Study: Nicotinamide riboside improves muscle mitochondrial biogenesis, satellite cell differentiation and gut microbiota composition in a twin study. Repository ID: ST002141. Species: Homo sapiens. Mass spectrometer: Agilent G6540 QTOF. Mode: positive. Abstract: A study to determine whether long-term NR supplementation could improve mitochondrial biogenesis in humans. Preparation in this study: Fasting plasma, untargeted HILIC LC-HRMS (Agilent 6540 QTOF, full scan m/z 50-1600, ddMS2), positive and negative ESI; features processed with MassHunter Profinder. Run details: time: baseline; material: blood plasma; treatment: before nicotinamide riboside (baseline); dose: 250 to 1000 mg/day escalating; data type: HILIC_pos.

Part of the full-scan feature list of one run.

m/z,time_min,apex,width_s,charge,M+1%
197.128,10.71,4.5e2,4,-,-
145.077,10.72,7.4e2,4,-,-
781.638,10.72,5.2e2,3,-,-
782.648,10.72,4.2e2,6,-,-
522.597,10.73,8.5e2,6,-,-
728.604,10.73,4.1e2,6,-,-
593.599,10.74,5.6e2,6,-,-
698.590,10.74,4.5e2,3,-,-
714.586,10.74,3.9e2,8,-,-
742.619,10.75,5.8e2,4,-,-
196.127,10.75,5.5e2,10,-,-
152.101,10.76,4.8e2,6,-,-
550.629,10.76,4.4e2,7,-,-
784.664,10.77,3.9e2,6,-,-
139.049,10.78,4.8e2,22,-,-
210.135,10.78,4.6e2,10,-,-
547.396,10.80,4.3e2,6,-,-
377.328,10.82,6.9e2,10,-,-
172.956,10.82,6.7e2,13,-,-
391.341,10.82,4.8e2,5,-,-
700.625,10.83,6.1e2,9,-,-
794.719,10.83,4.3e2,7,-,-
820.738,10.84,6.2e2,8,-,-
683.599,10.84,6.1e2,6,1,62
808.735,10.84,4.8e2,7,-,-
701.634,10.85,5.8e2,7,-,-
796.737,10.85,5.6e2,6,-,-
110.060,10.85,4.6e2,20,-,-
334.307,10.85,4.5e2,10,-,-
768.703,10.85,4.4e2,7,-,-
337.329,10.85,4.2e2,2,-,-
366.369,10.86,4.7e2,12,-,-
372.271,10.86,4.6e2,6,-,-
810.748,10.86,4.6e2,7,-,-
147.983,10.86,3.8e2,10,-,-
824.764,10.87,5.2e2,7,-,-
137.071,10.87,4.9e2,11,-,-
279.162,10.87,4.0e2,13,-,-
900.793,10.87,3.9e2,4,-,-
294.204,10.88,4.9e2,9,-,-
822.752,10.89,5.5e2,7,-,-
796.727,10.89,4.5e2,9,-,-
340.351,10.90,1.4e3,4,-,-
256.263,10.90,6.4e2,12,-,-
848.767,10.90,4.7e2,9,-,-
111.055,10.92,6.3e2,15,-,-
172.134,10.92,5.2e2,7,-,-
385.351,10.92,5.2e2,9,-,-
223.989,10.93,5.5e2,9,-,-
216.195,10.93,4.6e2,5,-,-
902.815,10.94,5.4e2,7,1,86
378.323,10.95,6.9e2,7,-,-
214.180,10.96,7.7e2,6,-,-
337.324,10.96,5.3e2,7,-,-
319.283,10.97,4.0e2,5,-,-
584.475,10.98,1.0e3,12,-,-
228.229,10.98,5.0e2,9,-,-
528.435,10.98,4.2e2,6,-,-
123.091,10.99,5.9e2,6,-,-
150.127,10.99,4.1e2,6,-,-
300.201,11.00,5.8e2,8,-,-
356.315,11.00,4.5e2,18,-,-
714.585,11.01,4.0e2,11,-,-
294.205,11.01,3.8e2,14,-,-
702.533,11.02,6.5e2,15,-,-
223.216,11.02,4.4e2,8,-,-
256.225,11.02,4.2e2,6,-,-
290.284,11.02,4.0e2,7,-,-
179.124,11.03,4.1e2,5,-,-
227.174,11.05,9.3e2,5,-,-
206.190,11.05,7.7e2,4,-,-
326.341,11.05,5.0e2,10,-,-
257.224,11.05,4.8e2,13,-,-
349.294,11.05,4.2e2,5,-,-
396.331,11.06,5.3e2,4,-,-
297.240,11.06,4.4e2,7,-,-
172.096,11.06,4.3e2,10,-,-
732.547,11.06,4.1e2,9,-,-
272.219,11.06,4.1e2,7,-,-
367.376,11.07,4.4e2,13,-,-
305.268,11.07,3.9e2,8,-,-
107.070,11.09,5.2e2,26,-,-
422.347,11.09,4.9e2,11,-,-
124.039,11.09,4.1e2,19,-,-
354.338,11.09,4.1e2,16,-,-
620.381,11.09,3.8e2,14,-,-
234.096,11.10,6.1e2,6,-,-
149.023,11.10,5.2e2,7,-,-
152.100,11.10,4.8e2,11,-,-
89.060,11.10,4.8e2,18,-,-
255.206,11.10,4.7e2,15,-,-
644.492,11.11,9.4e2,15,-,-
484.382,11.11,4.7e2,9,-,-
462.318,11.11,4.5e2,17,-,-
392.288,11.12,7.2e2,11,-,-
147.983,11.12,6.3e2,4,-,-
410.345,11.12,4.4e2,14,-,-
528.426,11.12,4.3e2,5,-,-
408.330,11.12,4.1e2,6,-,-
181.131,11.12,4.0e2,5,-,-
230.175,11.13,5.3e2,26,-,-
290.284,11.13,5.1e2,17,-,-
256.265,11.13,5.1e2,4,-,-
394.165,11.13,4.7e2,13,-,-
208.169,11.13,4.5e2,20,-,-
364.308,11.14,6.2e2,11,-,-
334.307,11.14,6.0e2,15,-,-
196.126,11.14,4.6e2,7,-,-
272.226,11.14,4.3e2,7,-,-
164.143,11.14,4.2e2,9,-,-
257.223,11.15,9.5e2,12,-,-
243.207,11.15,9.0e2,16,-,-
665.458,11.15,7.5e2,13,-,-
319.285,11.15,6.5e2,26,-,-
334.309,11.16,7.6e2,12,-,-
297.244,11.16,5.8e2,11,-,-
322.288,11.16,5.4e2,8,-,-
498.402,11.16,5.2e2,18,-,-
172.133,11.16,4.7e2,11,-,-
133.085,11.16,4.2e2,9,-,-
563.466,11.16,3.9e2,9,-,-
313.327,11.17,6.0e2,5,-,-
311.186,11.17,5.9e2,10,-,-
226.123,11.17,4.6e2,9,-,-
566.574,11.17,4.6e2,2,-,-
786.203,11.17,4.6e2,19,-,-
147.983,11.18,7.7e2,15,-,-
347.315,11.18,6.3e2,18,-,-
429.339,11.18,6.2e2,10,-,-
234.099,11.18,6.1e2,6,-,-
306.277,11.18,4.5e2,6,-,-
235.134,11.18,4.4e2,5,-,-
216.194,11.19,5.4e2,12,-,-
440.381,11.19,5.3e2,15,-,-
125.071,11.19,5.1e2,10,-,-
337.328,11.21,8.4e2,31,-,-
676.680,11.21,6.5e2,20,-,-
711.208,11.21,4.3e2,20,-,-
497.423,11.22,8.8e2,40,-,-
300.205,11.22,5.5e2,6,-,-
224.130,11.23,4.6e2,9,-,-
400.300,11.23,4.1e2,13,-,-
300.200,11.24,8.3e2,5,-,-
665.462,11.24,6.5e2,12,-,-
152.116,11.24,6.4e2,9,-,-
365.344,11.24,6.2e2,23,-,-
195.187,11.24,5.5e2,6,-,-
226.180,11.25,2.0e3,57,-,-
149.023,11.25,6.0e2,4,-,-
133.076,11.25,5.6e2,15,-,-
432.280,11.25,5.3e2,10,-,-
181.170,11.25,4.3e2,19,-,-
606.396,11.25,3.9e2,5,-,-
542.426,11.26,5.6e2,12,-,-
256.225,11.26,5.1e2,5,-,-
528.439,11.26,4.8e2,5,-,-
209.161,11.27,6.7e2,4,-,-
354.336,11.27,6.2e2,10,-,-
547.399,11.27,5.9e2,18,-,-
279.161,11.27,5.5e2,13,-,-
572.456,11.27,5.5e2,16,-,-
123.055,11.27,5.4e2,25,-,-
836.028,11.27,5.2e2,7,-,-
213.139,11.28,6.7e2,9,-,-
344.227,11.28,6.4e2,16,-,-
178.123,11.28,4.1e2,9,-,-
206.139,11.28,4.0e2,9,-,-
213.145,11.29,6.6e2,6,-,-
272.258,11.29,6.5e2,10,-,-
758.569,11.29,5.8e2,20,1,56
538.537,11.30,9.3e2,22,-,-
337.324,11.30,6.9e2,7,-,-
462.322,11.30,5.9e2,10,-,-
528.422,11.30,5.2e2,5,-,-
252.126,11.30,4.4e2,9,-,-
351.329,11.31,1.1e3,15,-,-
334.308,11.31,7.3e2,24,-,-
406.201,11.31,4.6e2,12,-,-
152.099,11.31,4.1e2,6,-,-
392.341,11.31,3.9e2,11,-,-
171.101,11.31,3.9e2,3,-,-
138.099,11.32,5.2e2,7,-,-
396.357,11.32,5.1e2,9,-,-
349.297,11.32,5.1e2,7,-,-
196.126,11.32,4.7e2,6,-,-
200.128,11.32,4.1e2,4,-,-
218.077,11.33,9.9e2,13,-,-
125.070,11.33,3.9e2,4,-,-
243.137,11.34,5.2e2,10,-,-
760.578,11.34,5.0e2,27,-,-
167.155,11.34,4.7e2,6,-,-
214.180,11.35,1.2e3,9,-,-
229.198,11.35,1.2e3,42,-,-
206.190,11.35,6.3e2,5,-,-
784.580,11.35,4.2e2,9,-,-
782.564,11.35,4.0e2,4,-,-
137.071,11.36,6.7e2,32,-,-
364.307,11.36,5.7e2,7,-,-
318.026,11.36,5.5e2,6,-,-
240.195,11.36,5.2e2,4,-,-
